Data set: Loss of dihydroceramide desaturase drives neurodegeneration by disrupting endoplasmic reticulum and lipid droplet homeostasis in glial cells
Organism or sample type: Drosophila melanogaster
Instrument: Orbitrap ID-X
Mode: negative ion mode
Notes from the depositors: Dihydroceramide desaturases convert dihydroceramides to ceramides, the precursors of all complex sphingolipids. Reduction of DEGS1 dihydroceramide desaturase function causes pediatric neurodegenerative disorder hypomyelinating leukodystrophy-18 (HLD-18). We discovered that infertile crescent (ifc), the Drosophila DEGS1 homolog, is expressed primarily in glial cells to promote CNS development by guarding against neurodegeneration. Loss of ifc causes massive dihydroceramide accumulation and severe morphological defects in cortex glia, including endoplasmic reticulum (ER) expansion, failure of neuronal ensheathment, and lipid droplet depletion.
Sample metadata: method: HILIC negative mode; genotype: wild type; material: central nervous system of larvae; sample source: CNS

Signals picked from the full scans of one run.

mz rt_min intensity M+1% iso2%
97.041 13.63 3.0e4 - -
94.981 13.66 1.1e5 - -
99.020 13.69 4.1e4 - -
74.025 13.69 2.7e4 - -
93.001 13.73 3.8e4 - -
128.035 13.73 2.9e4 - -
94.980 13.76 2.3e4 - -
83.025 13.79 2.8e4 - -
174.957 13.92 3.6e5 - -
156.946 13.92 2.7e5 - -
196.938 13.92 3.6e4 - -
112.985 13.92 2.9e4 - -
91.022 13.99 1.7e5 - -
156.946 14.05 2.5e5 1 -
196.939 14.05 3.3e4 - -
97.041 14.05 3.0e4 - -
83.025 14.08 2.8e4 - -
216.925 14.08 2.4e4 - -
174.956 14.18 3.2e5 - -
94.981 14.21 1.0e5 - -
128.035 14.28 3.0e4 - -
156.946 14.34 2.4e5 1 -
88.040 14.34 3.9e4 - -
112.985 14.34 2.9e4 - -
94.981 14.37 1.1e5 - -
83.025 14.37 3.2e4 - -
91.022 14.44 1.9e5 - -
93.009 14.44 9.4e4 - -
88.040 14.47 4.0e4 - -
94.980 14.47 2.2e4 - -
116.928 14.50 4.0e4 - -
94.993 14.50 2.9e4 - -
83.025 14.70 3.1e4 - -
98.025 14.70 2.7e4 - -
91.022 14.73 2.0e5 - -
128.035 14.73 3.1e4 - -
112.985 14.73 2.9e4 - -
196.939 14.76 2.9e4 - -
93.009 14.86 1.1e5 - -
91.022 14.89 2.0e5 - -
156.946 14.95 1.9e5 - -
99.020 14.95 4.2e4 - -
112.985 14.95 2.7e4 - -
91.022 14.99 2.0e5 - -
94.981 14.99 1.1e5 - -
94.993 14.99 2.7e4 - -
93.009 15.02 1.2e5 - -
94.981 15.05 1.1e5 - -
93.008 15.05 2.4e4 - -
88.040 15.11 4.1e4 - -
93.008 15.11 2.5e4 - -
91.022 15.15 2.0e5 - -
128.035 15.15 3.1e4 6 -
112.985 15.15 3.1e4 - -
83.025 15.18 3.2e4 - -
94.981 15.21 1.1e5 - -
97.041 15.24 3.2e4 - -
93.001 15.28 4.4e4 2 -
126.905 15.28 3.3e4 - -
112.985 15.28 3.0e4 - -
94.993 15.28 2.7e4 - -
174.957 15.31 2.7e5 - -
91.022 15.31 2.1e5 - -
156.946 15.31 2.0e5 - -
99.020 15.31 4.2e4 - -
94.981 15.34 9.9e4 - -
91.022 15.47 2.0e5 - -
98.025 15.60 2.6e4 - -
126.905 15.63 3.0e4 - -
91.022 15.66 2.1e5 - -
91.021 15.66 4.5e4 - -
112.985 15.69 3.1e4 - -
98.025 15.69 2.5e4 - -
93.009 15.82 1.2e5 4 -
94.980 15.82 2.3e4 - -
